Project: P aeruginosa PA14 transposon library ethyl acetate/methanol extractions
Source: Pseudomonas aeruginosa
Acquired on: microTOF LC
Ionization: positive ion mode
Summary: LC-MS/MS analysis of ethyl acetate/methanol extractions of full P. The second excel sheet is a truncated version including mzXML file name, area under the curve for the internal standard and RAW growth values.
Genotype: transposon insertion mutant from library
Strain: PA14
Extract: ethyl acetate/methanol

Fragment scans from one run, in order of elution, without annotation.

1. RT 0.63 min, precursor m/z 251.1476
98.059 7
110.072 44
111.063 9
125.072 6
154.073 7
156.073 8
167.117 21
172.967 10
178.132 13
180.928 7
195.110 100
235.117 8
237.135 11
251.146 8

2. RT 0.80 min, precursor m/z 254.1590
98.061 9
125.073 11
167.119 27
195.112 100
196.117 19
234.948 8
254.160 5

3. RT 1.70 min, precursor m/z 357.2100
86.093 8
115.084 10
130.051 11
138.019 8
147.071 55
167.149 11
207.062 8
208.124 13
219.022 8
227.099 20
237.135 9
244.129 100
245.127 19
337.124 8

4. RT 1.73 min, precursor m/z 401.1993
70.067 17
102.056 7
116.066 7
127.087 10
148.055 7
155.084 35
169.133 16
170.137 7
187.071 9
188.071 10
205.081 48
206.077 6
302.134 100
303.141 16

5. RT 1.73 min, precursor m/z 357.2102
70.067 15
86.094 18
101.064 5
129.107 5
147.075 29
148.058 5
150.136 5
168.032 5
181.092 5
188.071 7
227.102 11
244.127 100
245.130 11
292.077 7

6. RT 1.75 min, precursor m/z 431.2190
70.066 21
116.077 11
130.051 13
131.063 12
146.058 42
170.063 14
188.070 49
217.117 100
218.125 23
235.093 14
314.145 11
332.006 11
332.144 41
333.139 12

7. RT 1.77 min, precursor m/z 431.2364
86.094 9
146.061 31
159.090 19
169.127 7
187.139 14
188.069 100
189.075 10
205.096 20
217.117 87
227.104 7
235.092 10
300.138 7
318.169 10
332.147 18

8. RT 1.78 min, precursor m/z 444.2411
140.072 34
146.063 9
173.127 9
184.107 18
185.086 20
188.068 16
194.095 9
202.119 14
212.104 31
213.089 10
215.139 100
216.135 12
230.112 67
244.125 26

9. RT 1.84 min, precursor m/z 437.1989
136.076 31
186.110 6
187.113 5
188.074 9
189.071 5
203.101 100
204.098 8
206.097 8
207.112 25
229.118 6
235.098 8
243.108 6
311.092 6
366.151 7

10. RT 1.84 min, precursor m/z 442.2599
86.095 6
116.071 5
147.074 14
169.131 11
173.127 11
184.108 6
185.164 14
188.072 14
189.072 6
211.152 7
213.091 26
230.114 100
231.119 13
244.127 23

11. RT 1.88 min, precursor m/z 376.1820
70.067 11
86.099 13
125.066 14
136.076 11
153.103 21
155.080 10
181.092 15
227.139 9
229.153 41
230.152 10
239.134 43
240.142 16
312.189 100
313.189 15

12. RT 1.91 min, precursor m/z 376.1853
115.073 7
125.070 17
153.097 26
181.097 25
199.102 10
211.142 12
220.146 8
227.134 12
229.153 94
239.138 68
240.146 10
294.181 21
312.190 100
313.191 19

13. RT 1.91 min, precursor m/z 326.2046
70.067 8
87.099 5
116.070 16
129.100 4
130.067 5
175.085 4
183.148 16
190.034 6
213.122 100
214.124 12
229.162 6
272.185 4
323.203 4

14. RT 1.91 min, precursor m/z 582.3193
129.101 47
130.104 13
147.074 12
196.110 12
212.109 23
215.136 100
216.136 12
240.128 27
244.129 21
343.246 14
351.175 14
368.188 20
465.253 13
582.325 14

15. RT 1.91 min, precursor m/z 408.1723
136.074 27
147.043 21
167.058 7
189.040 5
195.031 6
199.106 7
209.091 11
213.120 11
226.074 6
233.122 8
235.132 6
245.111 100
304.141 7
354.163 6

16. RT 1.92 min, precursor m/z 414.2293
130.053 10
143.115 24
147.076 38
171.145 17
181.091 8
213.120 33
214.131 14
229.151 9
233.128 10
244.129 100
245.131 33
246.082 9
291.053 9
326.880 8

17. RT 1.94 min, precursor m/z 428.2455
70.062 8
86.097 7
130.050 11
147.076 17
157.131 6
169.133 6
183.147 17
211.144 5
217.115 14
227.103 6
244.128 100
245.126 5
273.145 4
314.173 13

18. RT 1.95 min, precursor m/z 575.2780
70.064 12
120.078 21
187.105 15
198.122 13
215.127 13
216.098 11
217.134 66
226.122 24
234.104 13
245.132 28
323.172 19
331.158 100
428.212 86
429.218 37

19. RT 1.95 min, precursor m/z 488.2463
70.066 11
116.070 11
147.077 27
195.102 11
197.124 10
213.119 10
217.132 76
226.120 20
227.099 12
229.154 23
244.128 100
245.127 24
341.182 82
342.186 16

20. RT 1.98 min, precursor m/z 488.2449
70.064 16
120.081 42
147.076 12
171.077 15
182.045 11
213.084 12
217.133 44
225.120 12
229.153 27
244.129 100
245.123 40
341.178 74
342.186 19
373.183 13

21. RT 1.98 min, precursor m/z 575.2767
98.064 11
120.079 34
216.095 20
217.131 97
226.119 15
244.130 32
245.130 32
251.143 14
313.152 13
314.128 12
331.157 47
332.161 16
428.212 100
429.205 19

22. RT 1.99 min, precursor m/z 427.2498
98.062 14
147.076 24
183.147 49
197.137 11
211.147 24
217.117 100
218.118 10
227.100 10
244.125 31
245.127 10
250.087 10
305.172 10
314.174 55
329.177 10

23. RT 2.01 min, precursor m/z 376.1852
70.065 20
116.071 21
125.068 18
136.073 100
153.103 40
155.082 25
181.101 26
229.154 56
233.131 83
240.138 18
279.138 21
294.189 23
312.191 99
358.171 21

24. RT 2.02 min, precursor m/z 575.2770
70.066 14
98.061 23
120.081 25
198.125 21
216.097 12
217.131 100
226.118 31
244.129 20
245.128 43
246.126 16
330.167 15
331.159 39
428.216 82
429.219 31

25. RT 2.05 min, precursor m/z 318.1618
70.066 14
120.083 24
147.115 33
153.103 29
159.064 15
173.121 29
181.101 13
216.122 41
227.116 39
244.163 27
255.111 22
256.125 18
300.168 100
301.173 29

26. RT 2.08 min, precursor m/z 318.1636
70.068 24
84.079 9
120.082 22
125.069 14
130.071 16
147.113 24
153.098 20
181.097 10
217.128 10
227.120 43
244.165 22
255.109 9
300.171 100
301.177 21

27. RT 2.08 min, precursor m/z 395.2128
70.065 34
110.072 90
155.092 43
176.080 22
181.098 14
187.111 16
207.119 16
217.121 55
249.097 30
266.128 100
267.126 31
314.169 19
321.191 17
363.167 25

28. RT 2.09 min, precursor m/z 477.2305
120.088 13
150.056 21
151.066 38
152.063 15
157.097 54
168.057 14
181.097 13
201.122 19
214.052 60
229.153 100
230.151 13
237.120 14
249.093 17
378.131 14

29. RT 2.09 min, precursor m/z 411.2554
72.074 8
116.070 18
129.066 7
147.074 6
171.148 13
173.085 9
186.101 6
197.104 7
199.061 9
199.150 8
213.123 100
241.088 7
251.121 6
342.765 9

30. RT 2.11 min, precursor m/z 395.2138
93.041 11
110.072 72
123.053 13
155.095 67
168.096 16
183.159 11
199.107 19
217.116 35
248.112 14
249.097 49
266.125 100
314.172 21
345.166 17
363.178 18

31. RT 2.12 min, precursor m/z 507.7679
110.071 30
155.089 33
191.084 20
215.140 27
217.119 100
218.124 22
246.119 36
266.124 39
272.143 30
296.157 25
314.174 71
364.180 26
474.207 24
491.233 47

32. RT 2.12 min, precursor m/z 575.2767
70.068 15
120.081 26
215.136 26
216.097 19
217.133 100
226.120 30
229.149 16
230.107 14
234.104 15
235.118 13
244.123 15
245.125 25
331.165 32
428.214 68

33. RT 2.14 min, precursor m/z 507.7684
155.091 23
208.108 30
217.117 100
235.122 25
237.118 31
246.117 20
266.125 56
314.169 70
315.176 21
345.168 20
346.152 28
363.181 39
473.224 20
474.213 33

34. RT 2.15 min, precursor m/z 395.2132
70.069 12
86.093 13
110.072 100
155.090 80
217.119 53
225.130 11
235.121 13
249.099 32
266.123 83
314.177 17
328.147 16
339.205 11
345.171 22
363.179 29

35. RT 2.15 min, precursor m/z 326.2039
70.067 35
116.069 14
180.112 9
181.100 10
183.148 100
207.100 11
208.111 18
211.139 13
213.122 47
215.139 26
217.121 8
229.151 27
321.184 10
322.178 20

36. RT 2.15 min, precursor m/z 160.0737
90.047 5
91.055 27
105.049 7
116.050 6
117.055 10
118.065 8
142.062 8
158.059 7
160.072 100

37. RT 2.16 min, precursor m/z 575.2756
70.065 11
110.073 12
120.082 22
198.123 11
216.098 23
217.133 56
229.153 11
234.106 13
244.130 21
245.131 63
323.172 14
331.160 69
348.191 15
428.210 100

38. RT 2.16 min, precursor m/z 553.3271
147.078 15
183.148 14
211.141 20
213.115 4
227.102 9
229.153 7
244.128 100
245.126 10
292.207 5
304.099 5
325.189 5
343.185 6

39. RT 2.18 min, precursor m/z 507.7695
110.073 21
155.092 12
191.083 18
217.117 100
235.119 19
237.120 17
246.120 13
266.127 36
296.155 12
314.172 68
345.165 18
346.153 23
363.181 33
474.212 35

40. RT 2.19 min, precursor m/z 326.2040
70.068 10
146.026 11
172.040 14
181.095 8
183.149 19
184.151 7
199.117 7
208.102 6
213.120 23
214.126 6
215.138 18
217.112 7
229.153 100
230.158 13

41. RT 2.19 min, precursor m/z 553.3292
147.075 8
183.148 8
197.126 5
211.143 19
212.102 7
227.098 5
229.159 4
244.129 100
245.129 11
327.161 4

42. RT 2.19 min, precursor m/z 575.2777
120.082 34
198.132 13
217.130 100
218.132 27
226.118 36
245.127 74
251.151 14
314.130 14
324.143 16
331.159 63
332.176 34
428.211 90
429.206 18
447.246 17

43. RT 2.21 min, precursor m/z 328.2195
70.066 14
169.130 4
180.109 8
181.098 12
183.149 24
207.104 5
208.106 19
213.124 12
215.140 25
216.146 6
229.156 100
230.155 5
321.187 5

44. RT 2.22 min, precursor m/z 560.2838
120.081 15
141.104 12
168.063 19
169.096 21
199.103 17
203.100 81
217.119 100
229.149 14
231.097 62
245.113 70
246.121 16
316.156 15
330.199 20
476.260 14

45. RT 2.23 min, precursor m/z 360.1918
70.064 7
87.100 7
116.071 6
120.088 7
153.088 7
168.140 7
201.118 9
206.084 8
216.080 15
229.152 100
230.158 26
247.116 10
274.242 6
312.195 10

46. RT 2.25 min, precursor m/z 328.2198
70.067 9
86.095 5
169.134 12
183.146 19
215.139 100
216.139 23
229.151 25

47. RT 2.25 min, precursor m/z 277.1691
70.067 44
84.044 32
86.096 42
130.048 15
137.068 16
142.108 15
147.079 35
169.132 78
183.147 100
194.131 17
211.146 60
212.153 18
227.098 19
244.133 33

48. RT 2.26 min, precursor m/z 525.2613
130.049 11
147.078 18
211.141 5
227.101 12
244.128 100
245.134 17
282.112 5
314.173 4
357.213 6
376.153 4
523.206 7

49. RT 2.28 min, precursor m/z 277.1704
70.067 40
84.048 15
100.079 16
130.051 53
147.075 18
153.142 17
169.135 92
183.146 76
194.123 14
211.143 100
212.146 35
227.098 17
244.135 11
264.210 19

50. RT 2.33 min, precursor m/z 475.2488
116.071 21
126.055 11
136.077 48
159.075 13
169.130 50
197.128 54
233.127 100
234.131 11
261.123 45
279.134 31
280.138 13
336.154 13
360.187 21
376.200 13

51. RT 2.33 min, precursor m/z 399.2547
70.066 12
143.116 10
169.084 6
183.150 5
229.154 100
230.161 11

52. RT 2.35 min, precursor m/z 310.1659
70.067 16
84.080 18
104.053 20
120.082 23
129.042 10
129.100 16
130.087 13
147.111 31
217.133 35
218.138 21
226.156 28
244.166 100
245.157 19
246.174 9

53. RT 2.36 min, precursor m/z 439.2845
70.065 18
86.097 12
116.069 21
183.146 42
184.147 11
200.143 11
211.146 93
212.141 15
213.122 66
217.118 16
229.155 100
230.158 12
324.221 13
326.204 63

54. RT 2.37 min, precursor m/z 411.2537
98.093 9
112.113 25
147.113 10
153.103 100
169.131 51
170.132 11
181.095 31
197.133 19
200.111 16
213.129 14
215.139 66
217.131 17
243.131 11
298.173 34

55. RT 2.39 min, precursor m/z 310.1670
70.066 29
84.081 12
104.054 17
120.082 41
130.084 15
147.111 67
181.094 8
201.107 7
209.129 10
217.135 34
218.136 7
226.158 14
244.166 100
300.166 10

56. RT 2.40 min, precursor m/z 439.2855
70.068 9
116.069 7
183.148 62
184.151 10
211.143 100
213.126 10
229.154 44
230.152 6
296.132 9
306.163 8
315.141 8
326.206 45
327.205 10
337.159 7

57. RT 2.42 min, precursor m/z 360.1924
70.065 26
104.056 7
120.080 8
183.152 6
211.118 6
213.123 19
217.135 6
229.152 100
230.151 8
239.191 5
245.130 5
253.135 8
263.144 6
293.789 5

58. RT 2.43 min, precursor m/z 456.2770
126.047 20
154.077 20
169.130 20
197.127 39
198.118 19
226.116 65
242.147 46
243.136 49
260.155 27
263.135 75
340.190 34
357.210 100
358.223 25
360.193 27

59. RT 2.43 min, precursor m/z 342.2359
70.066 10
86.099 18
99.062 8
122.017 8
145.048 8
166.046 8
170.012 8
202.106 14
224.098 8
229.154 100
230.156 13
257.121 8
336.211 8
337.135 11

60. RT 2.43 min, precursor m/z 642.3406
115.083 10
185.162 11
198.131 10
213.156 14
226.118 100
244.125 27
312.158 25
355.161 24
357.159 12
373.169 11
375.186 21
428.142 12
472.236 63
473.250 17

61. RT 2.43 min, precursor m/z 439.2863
70.065 18
71.068 5
183.149 100
195.115 5
211.142 92
212.141 15
213.123 9
229.154 93
230.152 9
244.136 5
324.224 5
326.207 60
327.211 13
357.819 5

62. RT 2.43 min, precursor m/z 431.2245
120.083 18
141.104 43
154.073 14
169.097 100
217.132 72
218.135 15
225.095 15
244.166 32
245.126 50
248.126 12
263.142 48
270.126 16
289.186 12
360.187 13

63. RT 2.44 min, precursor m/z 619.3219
120.082 11
121.086 7
130.087 8
201.106 14
217.128 19
226.152 14
229.100 13
244.162 100
308.163 7
328.156 7
376.168 24
391.232 15
488.291 9
619.326 24

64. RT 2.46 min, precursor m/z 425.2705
70.064 16
116.070 14
169.132 78
170.131 6
183.148 61
184.150 7
185.159 6
197.128 58
198.130 8
211.143 100
212.143 12
215.141 35
310.217 10
312.189 9

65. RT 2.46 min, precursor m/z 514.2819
159.073 29
184.080 15
187.072 11
189.095 16
229.154 100
230.165 11
235.127 18
241.115 13
244.172 15
270.151 12
350.222 11
388.208 11
428.658 11
512.249 16

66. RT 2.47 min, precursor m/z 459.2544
70.064 19
126.055 8
166.082 12
169.138 33
197.121 15
219.079 8
229.126 9
243.131 8
260.146 11
263.140 100
264.141 12
340.194 16
360.193 73
361.199 15

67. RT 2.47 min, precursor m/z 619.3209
147.113 28
171.095 12
181.095 16
201.104 32
217.130 19
226.124 13
227.162 12
229.107 19
244.166 100
298.198 10
376.168 26
391.234 13
488.288 10
619.317 17

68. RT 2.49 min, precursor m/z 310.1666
70.067 23
84.078 14
104.053 19
120.082 30
130.089 22
147.107 18
148.112 13
199.120 8
215.125 8
217.131 38
244.165 100
245.153 11
246.132 8
301.175 8

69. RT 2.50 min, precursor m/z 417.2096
116.072 11
120.082 20
127.088 63
131.054 5
155.080 100
156.081 5
162.071 5
212.088 5
217.130 6
229.145 6
263.138 9
274.163 8
302.147 7
353.173 5

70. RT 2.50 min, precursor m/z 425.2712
116.072 14
147.082 9
169.130 42
183.147 91
197.128 14
202.072 10
211.143 100
212.152 13
215.143 14
229.155 10
264.146 10
279.135 10
312.191 19
326.206 10

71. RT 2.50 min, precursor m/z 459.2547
70.065 17
98.061 8
169.132 30
170.130 7
197.130 20
213.097 4
217.130 5
229.153 5
263.140 100
264.142 17
294.188 4
360.191 79
361.194 13

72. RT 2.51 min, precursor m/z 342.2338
72.079 6
84.083 7
96.071 6
170.096 6
171.028 7
183.145 16
202.090 6
207.105 6
229.154 100
230.166 10
249.100 6
257.060 7
309.172 7
337.135 7

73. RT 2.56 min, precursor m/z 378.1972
70.064 21
86.096 14
134.064 15
157.063 19
159.115 15
167.083 35
186.074 21
212.101 42
227.114 14
229.155 100
261.113 16
270.151 31
300.116 14
309.155 27

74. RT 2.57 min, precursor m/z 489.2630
120.081 18
121.081 5
154.075 11
199.103 6
217.134 12
227.107 7
229.146 6
233.126 5
245.129 100
246.132 19
263.138 4
344.176 4

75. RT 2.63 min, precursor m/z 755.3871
116.071 14
184.107 16
203.073 13
212.104 83
227.105 12
229.154 100
230.163 12
239.142 14
309.150 15
316.162 19
423.230 15
440.252 54
441.256 31
527.254 22

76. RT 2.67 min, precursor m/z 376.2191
120.081 36
124.045 7
137.085 6
167.083 9
179.082 6
217.128 16
229.153 100
230.158 13
245.123 8
263.146 9
280.132 9
286.159 8
306.120 7
323.696 6

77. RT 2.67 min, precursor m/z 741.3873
155.079 17
183.152 29
217.128 13
230.113 100
231.116 18
240.172 12
252.127 16
337.221 44
365.218 23
484.287 26
485.295 21
512.287 45
513.289 35
594.322 12

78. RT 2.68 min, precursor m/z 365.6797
70.063 7
84.082 16
122.065 9
147.117 7
167.081 100
168.082 20
193.078 7
217.132 36
226.151 15
227.133 7
244.166 83
245.166 22
299.123 6
322.150 8

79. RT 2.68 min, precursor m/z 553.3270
183.145 18
185.094 5
200.141 7
201.123 5
211.140 13
229.155 81
242.099 6
247.109 5
320.128 5
326.208 100
327.209 20
344.183 8
439.196 9
441.197 10

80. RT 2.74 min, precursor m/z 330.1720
70.067 28
72.079 17
102.053 19
120.081 42
141.101 22
152.089 19
169.095 100
183.109 22
199.109 17
217.133 85
245.127 29
270.161 25
298.154 37
299.160 30

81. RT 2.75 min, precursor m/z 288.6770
70.068 10
95.057 16
110.072 100
111.078 10
116.069 20
138.057 6
178.026 7
178.135 30
183.001 6
184.063 6
206.126 12
223.157 50
224.159 6
251.151 12

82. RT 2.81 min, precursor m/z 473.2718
120.081 15
183.143 9
217.131 23
229.154 100
230.163 8
245.123 6
247.046 7

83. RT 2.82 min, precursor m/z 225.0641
152.047 9
153.039 8
170.058 6
171.056 4
178.031 4
179.059 100
180.061 10
197.071 10
207.055 29
208.054 6
225.065 12

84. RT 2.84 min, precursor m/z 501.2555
70.069 10
136.073 20
155.082 43
183.150 14
204.135 19
213.087 41
217.140 11
229.096 10
230.112 100
233.128 21
252.132 16
261.123 15
318.141 10
337.224 26

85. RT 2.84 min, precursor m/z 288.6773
70.069 7
86.097 10
110.073 85
111.071 17
112.081 7
116.071 11
155.092 7
176.066 7
178.133 60
190.122 7
204.125 7
206.128 9
223.154 100
251.152 22

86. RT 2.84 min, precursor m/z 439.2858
70.064 14
86.093 12
126.053 11
183.153 19
197.164 6
211.141 15
211.225 6
217.130 8
229.153 100
230.153 12
326.210 75
327.214 11
347.953 7
372.176 6

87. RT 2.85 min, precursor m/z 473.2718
89.057 8
149.106 7
183.147 11
195.090 8
217.131 32
226.116 7
228.143 8
229.151 100
230.158 21
245.128 8
246.065 15
247.052 17
249.050 7
263.137 8

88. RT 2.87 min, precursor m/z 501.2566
155.082 38
183.148 43
204.135 20
213.085 31
217.134 19
229.100 10
230.112 100
233.127 15
240.172 10
252.135 17
261.125 21
329.187 11
337.225 37
365.221 13

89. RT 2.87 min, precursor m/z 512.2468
136.075 58
155.081 31
213.092 15
217.132 100
218.071 15
218.134 19
233.131 27
261.130 21
268.117 14
308.666 32
312.127 16
359.203 48
373.223 29
502.265 37

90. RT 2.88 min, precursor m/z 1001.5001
155.079 22
183.150 16
217.131 14
229.153 12
230.114 37
233.127 28
252.135 23
261.125 32
337.224 100
338.227 15
365.217 55
366.222 18
594.322 48
595.327 23

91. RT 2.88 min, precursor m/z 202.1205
130.062 16
146.056 9
158.061 25
159.068 100
160.077 20
162.071 5
172.080 6
183.951 6
184.077 5
187.065 4
200.111 7
202.121 51
